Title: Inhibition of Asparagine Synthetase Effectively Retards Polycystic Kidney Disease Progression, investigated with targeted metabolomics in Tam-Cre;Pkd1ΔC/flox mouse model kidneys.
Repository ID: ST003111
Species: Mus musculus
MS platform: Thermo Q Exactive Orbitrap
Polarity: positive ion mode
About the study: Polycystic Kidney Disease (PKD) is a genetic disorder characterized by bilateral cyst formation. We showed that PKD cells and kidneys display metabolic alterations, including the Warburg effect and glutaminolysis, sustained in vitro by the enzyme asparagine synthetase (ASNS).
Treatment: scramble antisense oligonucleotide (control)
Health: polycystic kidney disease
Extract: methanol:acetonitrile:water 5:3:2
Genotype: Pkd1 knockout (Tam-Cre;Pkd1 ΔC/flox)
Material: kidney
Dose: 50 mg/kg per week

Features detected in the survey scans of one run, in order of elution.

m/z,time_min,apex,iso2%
112.528,4.36,9.0e5,-
158.003,4.36,6.1e5,-
112.018,4.36,1.6e6,-
100.510,4.36,9.9e5,-
77.999,4.36,8.9e5,-
184.986,4.37,6.8e5,-
112.520,4.37,1.2e5,-
176.972,4.37,7.5e5,-
68.993,4.37,6.2e5,-
112.018,4.38,1.2e6,-
156.991,4.38,2.9e5,-
119.014,4.38,1.8e5,-
113.029,4.38,9.6e4,-
118.528,4.38,1.0e6,-
158.003,4.39,6.0e5,-
112.018,4.39,1.3e6,-
90.507,4.39,5.4e5,-
234.947,4.39,1.9e5,-
112.520,4.39,1.2e5,-
156.991,4.41,2.4e5,-
176.972,4.42,7.6e5,-
100.014,4.43,1.5e5,-
90.507,4.44,5.3e5,-
158.003,4.45,5.8e5,-
121.065,4.45,3.1e5,-
119.029,4.45,1.0e5,-
112.520,4.46,1.0e5,-
119.086,4.47,5.5e5,-
115.964,4.47,3.5e5,-
156.991,4.47,2.3e5,-
112.520,4.48,9.5e4,-
115.964,4.49,3.3e5,-
176.972,4.50,7.1e5,-
118.086,4.50,3.9e5,-
176.972,4.56,7.2e5,-
158.003,4.57,5.2e5,-
99.513,4.58,2.1e6,-
112.520,4.59,1.0e5,-
119.029,4.59,7.9e4,-
99.513,4.60,2.2e6,-
90.507,4.63,4.3e5,-
115.964,4.63,2.3e5,-
111.020,4.76,1.3e6,-
99.512,4.77,2.2e6,-
154.990,4.79,1.1e6,-
119.029,4.80,7.8e4,-
98.510,4.81,1.1e5,-
154.990,4.82,1.1e6,-
99.513,4.85,2.0e6,-
99.512,4.88,2.2e6,-
99.512,4.92,2.2e6,-
186.956,4.94,1.3e6,-
113.964,4.96,2.2e6,-
